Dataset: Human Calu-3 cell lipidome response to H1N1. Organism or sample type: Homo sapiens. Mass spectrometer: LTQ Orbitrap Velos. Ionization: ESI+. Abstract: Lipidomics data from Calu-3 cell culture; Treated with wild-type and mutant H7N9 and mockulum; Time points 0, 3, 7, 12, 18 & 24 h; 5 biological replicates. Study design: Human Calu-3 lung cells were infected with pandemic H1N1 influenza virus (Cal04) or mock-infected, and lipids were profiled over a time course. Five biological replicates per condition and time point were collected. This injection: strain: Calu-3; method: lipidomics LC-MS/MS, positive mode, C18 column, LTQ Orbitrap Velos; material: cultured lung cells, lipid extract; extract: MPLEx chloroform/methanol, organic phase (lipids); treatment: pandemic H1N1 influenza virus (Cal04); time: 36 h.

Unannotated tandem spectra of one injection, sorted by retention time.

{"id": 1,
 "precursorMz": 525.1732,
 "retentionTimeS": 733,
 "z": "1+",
 "mzs": [469.111, 337.019, 525.172, 413.049, 147.115, 239.043],
 "intensities": [100, 61, 50, 39, 5, 5]}

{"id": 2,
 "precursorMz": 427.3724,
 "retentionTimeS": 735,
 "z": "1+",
 "mzs": [111.043, 129.053, 101.058, 159.078, 269.209, 147.063, 136.059],
 "intensities": [100, 64, 50, 11, 8, 6, 3]}

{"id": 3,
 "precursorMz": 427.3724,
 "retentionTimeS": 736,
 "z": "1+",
 "mzs": [269.170, 287.160, 129.044, 418.941, 410.320, 409.415, 352.112],
 "intensities": [100, 23, 13, 7, 6, 6, 3]}

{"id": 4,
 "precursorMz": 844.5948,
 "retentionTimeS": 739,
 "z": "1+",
 "mzs": [659.675, 562.301],
 "intensities": [100, 5]}

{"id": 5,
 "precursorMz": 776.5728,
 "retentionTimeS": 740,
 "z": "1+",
 "mzs": [591.686, 759.550, 184.008, 758.429, 592.370, 702.533, 560.524, 689.683, 662.367, 600.453],
 "intensities": [100, 26, 23, 12, 8, 7, 7, 6, 6, 6]}

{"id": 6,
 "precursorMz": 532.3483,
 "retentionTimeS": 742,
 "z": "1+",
 "mzs": [375.166, 431.228, 487.289, 277.212, 532.346, 319.104, 165.088, 233.186, 121.063],
 "intensities": [100, 83, 32, 9, 6, 4, 4, 4, 3]}

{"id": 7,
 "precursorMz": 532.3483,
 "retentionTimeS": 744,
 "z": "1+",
 "mzs": [487.287, 515.359, 431.217, 532.343],
 "intensities": [100, 34, 26, 4]}

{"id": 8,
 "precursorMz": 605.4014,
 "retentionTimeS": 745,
 "mzs": [95.084, 265.249, 109.100, 97.100, 123.115, 111.115, 121.100, 135.115, 267.265, 149.130],
 "intensities": [100, 87, 85, 50, 48, 46, 43, 41, 32, 25]}

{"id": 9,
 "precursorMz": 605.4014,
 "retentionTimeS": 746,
 "mzs": [547.370, 546.355, 587.234, 265.298, 363.329],
 "intensities": [100, 17, 5, 4, 4]}

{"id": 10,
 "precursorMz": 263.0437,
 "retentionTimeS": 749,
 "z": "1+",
 "mzs": [245.160, 189.158, 163.179, 151.183, 105.117, 175.097, 221.091, 109.092, 167.151, 161.112],
 "intensities": [100, 16, 12, 9, 9, 7, 6, 5, 4, 3]}

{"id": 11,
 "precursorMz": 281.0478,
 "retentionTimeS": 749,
 "mzs": [281.048, 104.991, 95.084, 245.224, 263.230, 109.100, 123.115, 143.084, 105.032, 137.130],
 "intensities": [100, 4, 4, 3, 3, 2, 2, 2, 2, 2]}

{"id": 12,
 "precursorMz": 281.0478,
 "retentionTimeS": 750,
 "mzs": [263.254, 245.267, 207.134, 264.258, 239.123, 246.170, 235.292, 209.100, 225.165, 221.264],
 "intensities": [100, 56, 16, 14, 12, 11, 10, 9, 8, 8]}

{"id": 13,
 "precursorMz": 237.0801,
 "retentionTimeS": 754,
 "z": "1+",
 "mzs": [195.033, 116.967, 134.977, 237.080],
 "intensities": [100, 81, 11, 6]}

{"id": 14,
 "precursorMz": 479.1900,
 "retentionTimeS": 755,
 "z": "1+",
 "mzs": [369.177, 181.023, 447.163, 479.188, 179.044, 245.090, 149.034, 147.079, 391.101, 193.059],
 "intensities": [100, 40, 19, 11, 7, 6, 5, 5, 4, 4]}

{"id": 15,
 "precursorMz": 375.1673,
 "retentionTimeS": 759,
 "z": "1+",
 "mzs": [319.105, 375.167, 263.043],
 "intensities": [100, 58, 46]}

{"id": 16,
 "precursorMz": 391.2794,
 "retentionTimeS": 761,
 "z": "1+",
 "mzs": [279.129, 148.968, 113.090, 260.988, 166.988, 373.153],
 "intensities": [100, 80, 25, 21, 14, 9]}

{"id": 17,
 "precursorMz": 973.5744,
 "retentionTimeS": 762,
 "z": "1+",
 "mzs": [487.283, 375.071, 431.202, 319.106],
 "intensities": [100, 55, 35, 8]}

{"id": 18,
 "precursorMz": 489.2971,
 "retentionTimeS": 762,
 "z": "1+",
 "mzs": [377.172, 376.170, 320.108, 321.111, 433.235, 375.167, 319.103, 433.145],
 "intensities": [100, 60, 19, 17, 11, 8, 7, 4]}

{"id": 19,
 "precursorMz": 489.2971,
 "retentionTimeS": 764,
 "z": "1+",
 "mzs": [433.236, 432.237, 377.242, 376.132, 472.261],
 "intensities": [100, 32, 12, 7, 3]}

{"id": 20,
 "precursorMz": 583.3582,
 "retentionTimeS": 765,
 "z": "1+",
 "mzs": [525.275, 565.591, 482.127, 340.931, 566.367, 523.302, 498.996, 564.881, 571.497, 498.197],
 "intensities": [100, 52, 29, 27, 19, 16, 15, 15, 14, 14]}

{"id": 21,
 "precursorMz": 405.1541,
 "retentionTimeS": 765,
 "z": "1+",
 "mzs": [349.092, 293.030, 175.013, 231.075, 119.024],
 "intensities": [100, 25, 7, 4, 3]}

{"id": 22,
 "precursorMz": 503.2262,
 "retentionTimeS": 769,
 "mzs": [503.224, 447.163, 217.096, 353.183, 371.193, 297.121, 315.131, 391.101],
 "intensities": [100, 32, 26, 10, 2, 1, 1, 1]}

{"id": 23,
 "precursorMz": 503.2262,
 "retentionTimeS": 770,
 "mzs": [447.169, 217.137, 353.261],
 "intensities": [100, 12, 9]}

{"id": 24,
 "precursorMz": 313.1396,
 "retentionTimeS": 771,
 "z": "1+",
 "mzs": [91.053, 149.021, 111.043, 105.032, 129.053, 183.099, 193.098, 283.026, 101.058, 95.084],
 "intensities": [100, 62, 43, 40, 29, 28, 26, 22, 19, 14]}

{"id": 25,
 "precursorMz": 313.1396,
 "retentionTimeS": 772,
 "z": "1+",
 "mzs": [205.028, 149.021, 295.164, 201.112, 257.186, 285.156, 239.265, 183.133, 209.208, 213.210],
 "intensities": [100, 33, 27, 14, 13, 12, 9, 9, 9, 8]}

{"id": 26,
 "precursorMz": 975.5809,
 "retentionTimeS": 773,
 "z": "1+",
 "mzs": [376.170, 375.167, 432.231, 377.172, 431.228, 433.234, 531.252, 319.103, 320.107, 488.295],
 "intensities": [100, 89, 43, 30, 28, 18, 13, 9, 8, 8]}

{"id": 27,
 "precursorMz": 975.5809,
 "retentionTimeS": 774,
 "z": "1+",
 "mzs": [488.311, 487.301, 489.385, 375.122, 376.157, 432.211, 431.248, 377.142, 433.265, 320.174],
 "intensities": [100, 55, 49, 43, 41, 40, 24, 21, 17, 8]}

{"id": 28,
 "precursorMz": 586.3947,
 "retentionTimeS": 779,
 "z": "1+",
 "mzs": [526.341, 569.297, 487.294, 545.249, 568.438, 525.292, 543.018, 528.416, 527.433, 567.558],
 "intensities": [100, 89, 65, 31, 26, 25, 14, 13, 12, 12]}

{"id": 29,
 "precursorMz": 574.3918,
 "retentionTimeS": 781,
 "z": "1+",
 "mzs": [375.166, 319.105, 431.226, 558.167, 115.074, 518.200, 517.209, 557.155, 162.087, 350.255],
 "intensities": [100, 22, 12, 7, 6, 4, 4, 4, 4, 3]}

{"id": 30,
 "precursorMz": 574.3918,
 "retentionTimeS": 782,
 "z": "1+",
 "mzs": [487.238, 557.363, 565.767, 488.194, 530.456, 516.659, 371.380, 555.982, 564.639, 431.276],
 "intensities": [100, 31, 15, 12, 10, 9, 8, 8, 6, 6]}

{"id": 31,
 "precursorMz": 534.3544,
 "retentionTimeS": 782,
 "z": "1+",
 "mzs": [433.235, 377.173, 376.170, 489.296, 432.231, 375.166, 534.356, 488.292, 431.227, 320.108],
 "intensities": [100, 88, 74, 48, 45, 18, 11, 7, 4, 4]}

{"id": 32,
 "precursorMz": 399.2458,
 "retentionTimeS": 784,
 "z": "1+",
 "mzs": [199.070, 143.008, 299.158, 101.095, 98.983, 124.998, 243.096, 343.124],
 "intensities": [100, 22, 22, 15, 10, 6, 4, 4]}

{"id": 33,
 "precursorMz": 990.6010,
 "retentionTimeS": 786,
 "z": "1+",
 "mzs": [972.580, 954.401, 945.352, 921.764, 531.348, 962.320, 914.578, 858.523, 901.958, 973.833],
 "intensities": [100, 66, 60, 54, 48, 44, 33, 31, 29, 29]}

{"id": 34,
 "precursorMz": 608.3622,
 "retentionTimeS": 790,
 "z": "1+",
 "mzs": [552.362, 591.089, 553.295, 549.460, 564.402, 590.133, 548.210, 565.251, 211.145, 472.430],
 "intensities": [100, 96, 67, 64, 47, 40, 37, 36, 25, 24]}

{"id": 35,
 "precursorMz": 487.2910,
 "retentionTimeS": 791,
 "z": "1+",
 "mzs": [375.167, 319.105, 431.228],
 "intensities": [100, 18, 13]}

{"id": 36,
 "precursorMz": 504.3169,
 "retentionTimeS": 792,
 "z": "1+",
 "mzs": [376.170, 432.232, 375.165, 488.294, 431.225, 320.110, 319.100, 487.283],
 "intensities": [100, 84, 38, 31, 17, 5, 4, 3]}

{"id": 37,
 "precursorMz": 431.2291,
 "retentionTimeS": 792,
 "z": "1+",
 "mzs": [375.167, 319.105, 98.983, 263.043, 208.951],
 "intensities": [100, 54, 23, 7, 4]}

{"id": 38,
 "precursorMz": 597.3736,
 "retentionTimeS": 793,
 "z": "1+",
 "mzs": [579.310, 451.473, 561.271, 535.338, 536.936, 582.262, 423.306, 534.192, 482.572, 541.280],
 "intensities": [100, 34, 32, 32, 29, 29, 26, 24, 23, 23]}

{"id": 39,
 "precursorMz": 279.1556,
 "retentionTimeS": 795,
 "mzs": [149.021, 197.089, 95.084, 261.217, 123.115, 109.100, 243.207, 135.115, 137.130, 115.012],
 "intensities": [100, 37, 25, 23, 21, 18, 16, 10, 10, 10]}

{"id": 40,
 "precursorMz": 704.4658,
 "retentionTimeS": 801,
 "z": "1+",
 "mzs": [687.574, 545.279, 510.327, 686.501, 646.216, 644.284, 532.402, 668.630, 651.420, 663.327],
 "intensities": [100, 79, 57, 50, 35, 28, 22, 19, 19, 17]}

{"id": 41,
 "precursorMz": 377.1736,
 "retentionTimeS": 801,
 "mzs": [321.111, 377.173, 265.049, 320.108, 264.047, 263.043, 119.084],
 "intensities": [100, 59, 44, 34, 32, 9, 6]}

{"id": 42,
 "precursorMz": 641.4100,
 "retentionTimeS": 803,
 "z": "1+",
 "mzs": [623.385, 543.317, 585.162, 461.205, 545.405, 567.350, 581.263, 531.166, 615.201, 614.224],
 "intensities": [100, 64, 59, 51, 50, 48, 40, 38, 32, 28]}

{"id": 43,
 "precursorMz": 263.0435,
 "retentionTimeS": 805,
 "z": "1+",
 "mzs": [245.130, 189.072, 217.060, 203.199, 219.207, 137.094, 207.211, 109.098, 149.075, 171.012],
 "intensities": [100, 28, 23, 19, 12, 9, 9, 9, 9, 8]}

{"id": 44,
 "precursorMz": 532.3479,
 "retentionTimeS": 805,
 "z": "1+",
 "mzs": [432.232, 376.170, 375.166, 488.293, 431.227, 195.000, 319.106],
 "intensities": [100, 97, 50, 45, 25, 8, 3]}

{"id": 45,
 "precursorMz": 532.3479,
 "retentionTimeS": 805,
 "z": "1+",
 "mzs": [488.299, 432.234, 487.323, 431.249],
 "intensities": [100, 19, 15, 6]}

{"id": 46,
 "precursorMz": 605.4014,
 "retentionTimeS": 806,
 "mzs": [95.084, 265.248, 109.100, 135.115, 97.100, 123.115, 121.100, 247.240, 111.115, 137.131],
 "intensities": [100, 69, 67, 48, 42, 39, 31, 29, 26, 25]}

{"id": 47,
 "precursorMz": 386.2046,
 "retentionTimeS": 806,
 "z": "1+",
 "mzs": [215.140, 313.115, 159.078, 187.109, 257.054, 187.145, 175.109],
 "intensities": [100, 52, 31, 12, 5, 4, 3]}

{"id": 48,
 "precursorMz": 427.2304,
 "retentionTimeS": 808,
 "mzs": [111.043, 129.053, 101.058, 269.207, 375.147, 105.032, 147.063, 173.995, 385.956, 385.885],
 "intensities": [100, 80, 57, 15, 6, 5, 4, 4, 4, 3]}

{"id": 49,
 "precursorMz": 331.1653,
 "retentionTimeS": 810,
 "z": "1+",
 "mzs": [98.983, 271.242, 108.043, 117.068, 107.048, 211.099, 148.095, 331.162, 210.097, 132.050],
 "intensities": [100, 60, 40, 37, 32, 27, 19, 18, 17, 17]}

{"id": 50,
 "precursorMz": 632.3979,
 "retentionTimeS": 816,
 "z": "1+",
 "mzs": [614.377, 146.077, 615.359, 547.350, 572.220, 574.346, 550.313, 487.351, 623.586, 596.210],
 "intensities": [100, 27, 18, 16, 14, 12, 5, 4, 4, 4]}

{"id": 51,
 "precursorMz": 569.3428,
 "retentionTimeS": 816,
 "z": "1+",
 "mzs": [511.278, 393.080, 510.275, 121.063, 513.224, 133.084, 531.224, 291.222, 302.268, 399.865],
 "intensities": [100, 18, 16, 7, 7, 6, 5, 5, 4, 4]}

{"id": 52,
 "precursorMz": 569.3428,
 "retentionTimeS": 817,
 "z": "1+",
 "mzs": [511.280, 560.370, 510.445, 569.334, 513.090, 561.025, 551.258, 449.245, 552.306, 393.085],
 "intensities": [100, 25, 20, 18, 17, 15, 12, 10, 9, 5]}

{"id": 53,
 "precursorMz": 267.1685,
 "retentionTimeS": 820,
 "mzs": [98.983, 155.045, 224.976, 211.106],
 "intensities": [100, 17, 12, 7]}

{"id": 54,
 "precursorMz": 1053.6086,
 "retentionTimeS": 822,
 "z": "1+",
 "mzs": [997.578, 584.459, 998.486, 1023.453, 1028.715, 1011.495, 521.921, 586.181, 934.531, 283.256],
 "intensities": [100, 85, 61, 54, 40, 38, 34, 27, 25, 23]}

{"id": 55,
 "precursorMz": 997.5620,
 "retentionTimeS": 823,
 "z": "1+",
 "mzs": [510.274, 511.278, 509.271, 531.255, 965.180, 539.229, 411.214, 859.698, 491.274, 973.531],
 "intensities": [100, 59, 56, 18, 6, 5, 5, 5, 4, 4]}

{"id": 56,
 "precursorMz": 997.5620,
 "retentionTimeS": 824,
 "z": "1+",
 "mzs": [510.290, 509.300, 511.363, 980.627],
 "intensities": [100, 66, 62, 6]}

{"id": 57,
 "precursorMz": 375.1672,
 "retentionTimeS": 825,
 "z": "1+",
 "mzs": [319.105, 375.167, 263.043],
 "intensities": [100, 57, 45]}

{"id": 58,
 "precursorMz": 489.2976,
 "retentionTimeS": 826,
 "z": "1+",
 "mzs": [377.173, 376.170, 321.111, 320.108, 433.234, 375.172, 319.103, 432.225],
 "intensities": [100, 66, 24, 21, 11, 7, 7, 3]}

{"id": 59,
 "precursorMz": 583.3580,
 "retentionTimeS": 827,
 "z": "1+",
 "mzs": [525.248, 565.227, 523.247, 510.582, 465.160, 566.475, 511.229, 341.263, 487.432, 526.222],
 "intensities": [100, 17, 10, 7, 5, 5, 5, 4, 4, 3]}

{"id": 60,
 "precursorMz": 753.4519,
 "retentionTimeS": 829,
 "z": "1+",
 "mzs": [98.983, 155.044, 211.106, 267.168, 531.253, 133.084, 277.211, 693.244],
 "intensities": [100, 27, 26, 15, 11, 7, 6, 4]}

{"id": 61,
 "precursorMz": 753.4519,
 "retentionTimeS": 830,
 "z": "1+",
 "mzs": [267.091, 693.299, 735.469, 736.604, 211.102, 487.376],
 "intensities": [100, 33, 20, 10, 8, 4]}

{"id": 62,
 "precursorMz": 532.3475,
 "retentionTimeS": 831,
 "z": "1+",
 "mzs": [375.167, 431.228, 487.289, 532.346, 319.104],
 "intensities": [100, 83, 31, 6, 4]}

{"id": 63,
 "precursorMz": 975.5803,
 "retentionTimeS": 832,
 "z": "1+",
 "mzs": [488.307, 487.294, 489.319, 376.121, 375.158, 432.239, 431.232, 433.272, 377.180, 319.084],
 "intensities": [100, 52, 49, 46, 41, 37, 29, 19, 16, 8]}

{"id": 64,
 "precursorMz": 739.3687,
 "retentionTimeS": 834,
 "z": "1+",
 "mzs": [545.396, 252.929, 721.596, 681.234, 722.509, 678.855, 703.438, 194.998, 509.265, 531.277],
 "intensities": [100, 23, 11, 6, 5, 4, 4, 4, 3, 3]}

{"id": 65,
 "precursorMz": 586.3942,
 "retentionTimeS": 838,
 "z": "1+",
 "mzs": [568.866, 526.375, 487.243, 545.306, 569.491, 525.411, 527.280, 547.335, 431.290, 551.338],
 "intensities": [100, 91, 61, 55, 49, 38, 28, 16, 12, 10]}

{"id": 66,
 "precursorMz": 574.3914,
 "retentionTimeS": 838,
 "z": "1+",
 "mzs": [375.166, 431.228, 487.289, 228.173, 211.099, 440.296, 279.335, 436.988, 335.724, 214.785],
 "intensities": [100, 65, 22, 4, 4, 4, 4, 4, 4, 3]}

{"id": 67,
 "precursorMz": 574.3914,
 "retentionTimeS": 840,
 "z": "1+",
 "mzs": [487.305, 557.446, 431.169, 547.075, 556.410, 389.289, 566.202, 562.233, 560.281, 488.241],
 "intensities": [100, 25, 21, 16, 12, 10, 9, 7, 6, 6]}

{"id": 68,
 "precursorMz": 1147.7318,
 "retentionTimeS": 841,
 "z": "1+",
 "mzs": [1013.949, 1129.848, 791.288, 531.231, 660.466, 541.412, 1088.009, 538.082, 550.092, 1112.388],
 "intensities": [100, 84, 78, 64, 62, 47, 47, 43, 40, 40]}

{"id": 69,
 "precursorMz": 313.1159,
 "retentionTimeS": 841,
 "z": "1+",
 "mzs": [215.140, 172.167, 142.157, 159.078, 117.068, 91.053, 187.109, 313.118, 217.098, 105.032],
 "intensities": [100, 71, 61, 35, 25, 23, 14, 11, 10, 9]}

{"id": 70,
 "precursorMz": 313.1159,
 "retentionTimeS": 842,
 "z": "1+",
 "mzs": [215.092, 257.181, 295.278, 207.094, 239.219, 172.134, 95.083, 106.922, 304.857, 271.287],
 "intensities": [100, 14, 14, 12, 8, 7, 7, 6, 6, 5]}

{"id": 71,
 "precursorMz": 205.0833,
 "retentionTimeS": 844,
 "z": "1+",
 "mzs": [149.130, 203.081, 121.100, 135.115, 148.111, 187.921, 187.145, 135.077, 163.147, 203.057],
 "intensities": [100, 86, 70, 68, 59, 43, 37, 36, 35, 34]}

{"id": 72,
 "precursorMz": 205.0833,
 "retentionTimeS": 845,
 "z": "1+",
 "mzs": [149.045, 187.135, 203.063, 99.175, 165.270],
 "intensities": [100, 17, 12, 10, 5]}

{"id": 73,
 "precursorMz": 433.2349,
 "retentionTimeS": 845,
 "mzs": [98.983, 210.947, 208.950, 320.915, 322.912, 212.944, 377.173, 244.994, 377.086],
 "intensities": [100, 33, 25, 5, 4, 4, 4, 3, 3]}

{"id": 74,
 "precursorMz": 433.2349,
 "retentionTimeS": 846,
 "mzs": [377.198, 320.915, 376.207, 322.934, 375.259, 208.977, 211.038, 318.982],
 "intensities": [100, 35, 34, 22, 4, 4, 3, 3]}

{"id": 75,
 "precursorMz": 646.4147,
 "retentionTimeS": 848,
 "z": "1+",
 "mzs": [628.486, 160.108, 586.292, 629.437, 282.987, 611.398, 587.446, 503.880, 585.237, 548.334],
 "intensities": [100, 42, 40, 30, 16, 15, 9, 9, 8, 8]}

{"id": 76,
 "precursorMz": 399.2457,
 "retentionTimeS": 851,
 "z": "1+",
 "mzs": [199.070, 299.158, 143.008, 101.095, 98.983, 124.998, 243.096],
 "intensities": [100, 23, 20, 16, 11, 6, 4]}

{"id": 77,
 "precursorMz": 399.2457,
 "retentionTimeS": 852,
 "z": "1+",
 "mzs": [299.267, 300.083, 343.195, 199.017, 382.378, 200.061, 311.374, 383.190, 340.185, 227.210],
 "intensities": [100, 83, 36, 17, 13, 12, 10, 10, 9, 8]}

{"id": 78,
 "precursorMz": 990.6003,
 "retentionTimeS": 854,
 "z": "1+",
 "mzs": [973.661, 930.076, 646.282, 531.396, 972.866, 887.546, 954.373, 850.980, 955.576, 894.554],
 "intensities": [100, 70, 69, 50, 45, 41, 37, 35, 31, 29]}

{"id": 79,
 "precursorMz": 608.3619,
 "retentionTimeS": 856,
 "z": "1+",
 "mzs": [591.433, 549.262, 551.429, 550.449, 545.310, 590.424, 599.520, 552.412, 567.268, 248.295],
 "intensities": [100, 64, 33, 33, 24, 23, 23, 23, 19, 19]}

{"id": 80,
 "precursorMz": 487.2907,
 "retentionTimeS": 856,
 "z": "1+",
 "mzs": [375.167, 319.105, 431.228],
 "intensities": [100, 19, 15]}

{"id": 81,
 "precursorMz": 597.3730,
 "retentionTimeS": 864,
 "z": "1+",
 "mzs": [541.175, 579.544, 313.148, 499.259, 553.365, 537.769, 369.312, 552.233, 471.240, 413.306],
 "intensities": [100, 16, 15, 13, 12, 10, 9, 8, 8, 8]}

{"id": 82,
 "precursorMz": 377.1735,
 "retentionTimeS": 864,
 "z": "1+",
 "mzs": [321.111, 377.173, 320.108, 265.048, 264.046, 263.043],
 "intensities": [100, 79, 33, 31, 25, 7]}

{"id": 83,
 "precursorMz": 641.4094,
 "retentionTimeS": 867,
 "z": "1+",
 "mzs": [623.442, 581.334, 585.103, 543.202, 583.220, 488.086, 425.235, 155.131, 138.079, 568.207],
 "intensities": [100, 53, 48, 47, 24, 23, 22, 21, 21, 20]}

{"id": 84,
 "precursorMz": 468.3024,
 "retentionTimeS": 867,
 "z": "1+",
 "mzs": [184.071, 104.106, 468.301, 450.291, 285.239],
 "intensities": [100, 52, 22, 9, 4]}

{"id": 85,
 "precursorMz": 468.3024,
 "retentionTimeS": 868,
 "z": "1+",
 "mzs": [450.338, 184.030, 104.140, 451.326],
 "intensities": [100, 30, 11, 5]}

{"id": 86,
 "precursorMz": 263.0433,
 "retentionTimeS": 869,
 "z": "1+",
 "mzs": [245.219, 189.159, 165.075, 207.214, 167.118, 217.220, 121.136, 119.004, 123.159, 163.112],
 "intensities": [100, 16, 15, 13, 11, 10, 9, 9, 8, 6]}

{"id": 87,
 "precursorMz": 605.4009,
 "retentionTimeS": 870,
 "mzs": [95.084, 265.249, 109.100, 97.100, 121.100, 563.214, 135.115, 111.115, 375.152, 123.115],
 "intensities": [100, 81, 71, 57, 41, 34, 32, 29, 25, 24]}

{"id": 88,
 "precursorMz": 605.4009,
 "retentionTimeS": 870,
 "mzs": [547.355, 546.315, 562.298, 265.172, 545.251, 587.364, 509.382, 588.453, 531.302],
 "intensities": [100, 18, 10, 8, 8, 6, 5, 4, 3]}

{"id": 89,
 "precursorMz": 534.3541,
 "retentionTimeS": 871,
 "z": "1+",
 "mzs": [377.173, 433.234, 376.170, 432.231, 489.296, 375.165, 194.999, 320.106, 488.294, 534.353],
 "intensities": [100, 88, 71, 39, 34, 19, 6, 5, 5, 3]}

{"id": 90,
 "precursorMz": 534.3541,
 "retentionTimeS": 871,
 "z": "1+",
 "mzs": [489.317, 433.257, 488.319, 432.273],
 "intensities": [100, 18, 15, 7]}

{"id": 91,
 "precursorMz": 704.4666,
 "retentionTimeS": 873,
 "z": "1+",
 "mzs": [510.312, 686.391, 687.500, 509.413, 646.339, 663.186, 531.346, 668.851, 644.330, 628.210],
 "intensities": [100, 38, 24, 22, 16, 13, 12, 12, 12, 9]}

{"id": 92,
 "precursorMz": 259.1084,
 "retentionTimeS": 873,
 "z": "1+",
 "mzs": [259.108, 105.032, 181.062, 203.044],
 "intensities": [100, 96, 31, 19]}

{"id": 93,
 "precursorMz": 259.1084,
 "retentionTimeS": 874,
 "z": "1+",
 "mzs": [203.141, 185.007, 241.188, 105.044, 241.986, 199.015, 135.054, 149.111, 201.029, 213.105],
 "intensities": [100, 79, 49, 36, 32, 17, 17, 14, 11, 8]}

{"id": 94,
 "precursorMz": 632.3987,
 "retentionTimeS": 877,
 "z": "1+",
 "mzs": [614.412, 146.100, 615.498, 547.266, 550.244, 560.189, 587.348, 572.208, 571.305, 500.347],
 "intensities": [100, 32, 32, 14, 7, 7, 6, 6, 5, 5]}

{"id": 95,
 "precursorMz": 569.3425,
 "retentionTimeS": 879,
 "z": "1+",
 "mzs": [511.404, 510.437, 551.517, 513.296, 552.273, 393.194, 560.814, 509.322, 497.449, 353.280],
 "intensities": [100, 20, 16, 12, 9, 9, 6, 6, 5, 4]}

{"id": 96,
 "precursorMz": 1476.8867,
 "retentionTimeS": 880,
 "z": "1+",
 "mzs": [531.292, 1413.371, 1390.403, 1167.898, 1151.635, 1127.515, 992.390, 1449.902, 989.211, 1135.775],
 "intensities": [100, 89, 67, 47, 47, 43, 38, 37, 37, 36]}

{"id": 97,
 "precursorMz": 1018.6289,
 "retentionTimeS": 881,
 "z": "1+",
 "mzs": [531.413, 532.330, 692.335, 933.192, 931.661, 734.350, 977.471, 975.929, 414.100, 583.292],
 "intensities": [100, 81, 11, 9, 5, 5, 5, 5, 5, 4]}

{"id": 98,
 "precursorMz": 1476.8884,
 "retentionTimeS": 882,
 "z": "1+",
 "mzs": [531.396, 875.549, 1128.700, 871.263, 990.404, 1119.225, 1452.185, 1395.454, 1192.622, 1432.836],
 "intensities": [100, 94, 81, 77, 64, 57, 51, 49, 48, 45]}

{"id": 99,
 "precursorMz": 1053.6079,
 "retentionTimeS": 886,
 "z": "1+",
 "mzs": [997.409, 1017.904, 1038.831, 1035.455, 551.273, 954.407, 735.565, 1036.151, 1018.699, 996.324],
 "intensities": [100, 62, 53, 51, 41, 37, 26, 25, 18, 16]}

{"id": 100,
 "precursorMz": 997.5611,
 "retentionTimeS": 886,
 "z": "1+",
 "mzs": [510.275, 511.277, 509.271, 531.255, 375.145, 341.000, 917.396, 456.183, 804.667, 875.413],
 "intensities": [100, 67, 63, 22, 15, 7, 7, 7, 6, 6]}

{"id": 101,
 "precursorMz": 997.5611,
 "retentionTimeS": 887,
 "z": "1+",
 "mzs": [510.349, 511.341, 509.313, 979.780, 940.438, 836.115, 904.214, 980.749],
 "intensities": [100, 71, 54, 6, 4, 3, 3, 3]}

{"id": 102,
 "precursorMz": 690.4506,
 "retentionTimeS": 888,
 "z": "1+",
 "mzs": [673.468, 675.240, 672.544, 632.327, 545.398, 593.455, 531.283, 591.430, 532.349, 631.270],
 "intensities": [100, 84, 73, 70, 44, 43, 37, 35, 25, 23]}

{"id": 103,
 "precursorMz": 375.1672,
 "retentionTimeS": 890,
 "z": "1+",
 "mzs": [319.105, 375.167, 263.043],
 "intensities": [100, 58, 46]}

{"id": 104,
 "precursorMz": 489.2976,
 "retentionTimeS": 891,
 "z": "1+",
 "mzs": [377.173, 376.170, 320.108, 321.111, 433.235, 375.167, 319.105],
 "intensities": [100, 66, 20, 20, 13, 12, 5]}

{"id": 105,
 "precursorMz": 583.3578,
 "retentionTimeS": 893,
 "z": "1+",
 "mzs": [525.335, 566.283, 565.242, 449.103, 467.465, 473.410, 523.368, 393.129, 549.214, 539.192],
 "intensities": [100, 42, 32, 26, 24, 23, 19, 17, 14, 12]}

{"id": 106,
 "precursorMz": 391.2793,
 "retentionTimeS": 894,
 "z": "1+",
 "mzs": [279.116, 149.036, 113.127, 167.074, 195.086, 261.055, 373.187, 285.180, 335.038, 331.120],
 "intensities": [100, 99, 25, 23, 23, 20, 17, 14, 10, 8]}

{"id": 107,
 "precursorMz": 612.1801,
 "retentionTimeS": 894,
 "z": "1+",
 "mzs": [357.063, 279.110, 355.065, 539.090, 221.081, 356.065, 223.049, 595.152, 285.005, 149.042],
 "intensities": [100, 82, 62, 49, 35, 32, 29, 28, 28, 25]}

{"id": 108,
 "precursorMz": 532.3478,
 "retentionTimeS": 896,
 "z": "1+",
 "mzs": [375.167, 431.229, 487.290, 532.347, 319.104],
 "intensities": [100, 85, 30, 5, 5]}

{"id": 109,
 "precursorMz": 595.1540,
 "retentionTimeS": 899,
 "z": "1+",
 "mzs": [539.140, 335.159, 565.198, 483.047, 279.106, 566.254, 449.268, 457.428, 509.197, 577.495],
 "intensities": [100, 43, 39, 21, 18, 15, 14, 14, 13, 11]}

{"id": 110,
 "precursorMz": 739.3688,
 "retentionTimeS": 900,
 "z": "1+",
 "mzs": [545.425, 253.144, 721.176, 679.451, 722.351, 531.321, 695.250, 696.528, 640.681, 680.689],
 "intensities": [100, 20, 17, 16, 15, 8, 6, 6, 6, 5]}

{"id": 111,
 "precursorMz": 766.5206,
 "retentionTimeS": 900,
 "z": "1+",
 "mzs": [133.084, 291.228, 247.202, 177.109, 121.063, 165.089, 147.078, 131.068, 273.217, 149.094],
 "intensities": [100, 68, 56, 16, 15, 15, 14, 9, 9, 7]}

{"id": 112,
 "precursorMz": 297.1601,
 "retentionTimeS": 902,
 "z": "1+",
 "mzs": [91.053, 205.098, 193.098, 219.114, 181.099, 129.068, 297.161, 167.083, 117.068, 105.069],
 "intensities": [100, 59, 47, 46, 30, 16, 14, 12, 4, 4]}

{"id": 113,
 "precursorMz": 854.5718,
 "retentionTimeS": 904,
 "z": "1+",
 "mzs": [133.084, 291.228, 247.202, 147.078, 177.110, 121.063, 131.068, 165.089, 149.094, 175.094],
 "intensities": [100, 69, 67, 18, 18, 15, 12, 11, 9, 8]}

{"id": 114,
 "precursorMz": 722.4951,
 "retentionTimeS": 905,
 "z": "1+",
 "mzs": [133.084, 291.228, 247.202, 121.063, 165.089, 177.110, 147.078, 184.071, 131.068, 149.094],
 "intensities": [100, 71, 57, 20, 20, 19, 19, 10, 9, 8]}

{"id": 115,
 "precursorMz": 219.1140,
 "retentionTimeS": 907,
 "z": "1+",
 "mzs": [91.036, 141.028, 145.048, 201.194, 163.204, 177.190, 159.957, 178.043],
 "intensities": [100, 82, 16, 14, 13, 13, 6, 5]}

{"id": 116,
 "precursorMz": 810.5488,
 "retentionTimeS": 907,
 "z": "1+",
 "mzs": [133.084, 247.202, 291.228, 207.995, 121.063, 147.078, 120.965, 149.094, 165.089, 163.110],
 "intensities": [100, 94, 55, 48, 46, 34, 19, 18, 16, 11]}

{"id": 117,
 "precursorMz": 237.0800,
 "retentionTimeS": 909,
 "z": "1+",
 "mzs": [116.967, 195.033, 134.977],
 "intensities": [100, 72, 11]}

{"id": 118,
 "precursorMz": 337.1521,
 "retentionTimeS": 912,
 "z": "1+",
 "mzs": [319.256, 277.293, 259.282, 301.312, 279.056, 291.301, 233.098, 273.157, 320.198, 207.205],
 "intensities": [100, 16, 13, 11, 11, 11, 11, 10, 10, 9]}
